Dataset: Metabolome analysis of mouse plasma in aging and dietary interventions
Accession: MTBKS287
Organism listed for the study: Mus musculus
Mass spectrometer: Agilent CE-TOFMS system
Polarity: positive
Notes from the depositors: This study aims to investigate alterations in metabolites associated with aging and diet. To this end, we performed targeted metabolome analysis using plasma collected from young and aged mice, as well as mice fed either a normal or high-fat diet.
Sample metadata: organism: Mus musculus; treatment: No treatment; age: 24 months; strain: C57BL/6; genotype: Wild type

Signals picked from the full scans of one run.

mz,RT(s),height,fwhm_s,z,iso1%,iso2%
122.059,2282,2.3e3,104,-,-,-
66.253,2282,8.0e3,5,-,-,-
425.219,2282,7.3e3,114,-,-,-
162.996,2282,4.5e3,31,-,-,-
177.007,2282,2.5e3,4,-,-,-
165.015,2282,2.5e3,13,-,-,-
68.018,2283,4.0e3,5,-,-,-
75.049,2283,3.4e3,7,-,-,-
66.390,2284,6.0e3,8,-,-,-
75.045,2284,3.5e3,7,-,-,-
251.074,2284,2.9e3,9,-,-,-
67.536,2284,2.2e3,7,-,-,-
66.366,2285,6.3e3,4,-,-,-
66.418,2285,5.7e3,4,-,-,-
97.172,2286,8.1e3,106,-,-,-
66.992,2286,3.3e3,7,-,-,-
385.291,2286,2.7e3,6,1,28,-
101.009,2286,2.5e3,11,-,-,-
153.035,2287,6.6e3,15,-,-,-
195.034,2287,2.6e3,7,-,-,-
67.494,2287,2.3e3,7,-,-,-
66.296,2288,6.8e3,7,-,-,-
68.068,2288,2.6e3,8,-,-,-
297.245,2288,2.6e3,17,-,-,-
87.080,2288,2.5e3,52,-,-,-
67.465,2289,2.4e3,5,-,-,-
67.328,2290,2.7e3,5,-,-,-
449.289,2290,2.2e3,26,-,-,-
251.074,2291,2.7e3,10,-,-,-
101.009,2291,2.4e3,7,-,-,-
66.728,2292,4.0e3,6,-,-,-
297.238,2292,2.8e3,6,-,-,-
84.962,2294,3.3e3,33,-,-,-
182.038,2294,2.5e3,8,-,-,-
177.012,2294,2.2e3,6,-,-,-
153.035,2294,6.5e3,12,-,-,-
116.996,2294,5.9e3,11,-,-,-
135.028,2294,3.8e3,36,-,-,-
83.149,2294,2.9e3,37,-,-,-
197.229,2294,2.4e3,24,-,-,-
75.075,2295,5.5e3,7,-,-,-
251.080,2296,2.4e3,11,-,-,-
68.022,2296,4.1e3,15,-,-,-
413.330,2296,3.4e3,5,-,-,-
67.465,2298,2.3e3,4,-,-,-
67.271,2298,2.7e3,7,-,-,-
297.245,2298,2.4e3,5,-,-,-
165.015,2299,2.3e3,15,-,-,-
67.021,2300,3.0e3,5,-,-,-
66.493,2301,5.2e3,3,-,-,-
67.399,2301,2.4e3,6,-,-,-
153.031,2302,6.4e3,13,-,-,-
75.049,2302,3.0e3,4,-,-,-
101.009,2302,2.4e3,12,-,-,-
251.073,2304,2.5e3,21,-,-,-
67.219,2305,2.9e3,5,-,-,-
425.213,2306,6.4e3,5,-,-,-
66.028,2306,8.8e3,5,-,-,-
129.029,2306,8.3e3,7,-,-,-
75.080,2306,5.4e3,11,-,-,-
267.234,2306,2.3e3,25,-,-,-
125.034,2307,2.9e3,7,-,-,-
297.239,2307,2.8e3,15,-,-,-
68.017,2308,4.3e3,13,-,-,-
107.073,2308,3.3e3,7,-,-,-
75.045,2309,3.4e3,141,-,-,-
251.080,2309,2.3e3,7,-,-,-
67.408,2309,2.3e3,5,-,-,-
129.033,2310,7.2e3,99,-,-,-
75.076,2310,5.4e3,7,-,-,-
64.867,2310,2.2e3,5,-,-,-
195.028,2313,2.3e3,8,-,-,-
107.069,2314,3.7e3,3,-,-,-
67.465,2314,2.2e3,4,-,-,-
67.219,2315,2.9e3,5,-,-,-
165.007,2315,2.3e3,7,-,-,-
182.033,2316,3.0e3,44,-,-,-
125.039,2316,2.4e3,9,-,-,-
66.230,2316,8.2e3,24,-,-,-
107.073,2316,4.0e3,5,-,-,-
162.996,2317,4.6e3,7,-,-,-
66.752,2317,3.9e3,5,-,-,-
83.149,2317,2.5e3,9,-,-,-
161.054,2318,3.1e3,11,-,-,-
66.545,2319,5.0e3,8,-,-,-
87.081,2319,2.5e3,9,-,-,-
51.106,2319,2.3e3,30,-,-,-
66.728,2320,4.0e3,7,-,-,-
66.409,2321,5.8e3,5,-,-,-
64.016,2321,2.8e3,11,-,-,-
267.228,2322,2.6e3,17,-,-,-
165.063,2323,6.8e3,124,1,21,-
116.996,2323,6.0e3,19,-,-,-
84.961,2323,2.7e3,86,-,-,-
203.078,2323,2.6e3,76,-,-,-
64.975,2323,2.6e3,9,-,-,-
153.035,2324,6.9e3,25,-,-,-
93.019,2324,6.2e3,9,-,-,-
162.996,2324,5.0e3,3,-,-,-
195.029,2324,2.6e3,4,-,-,-
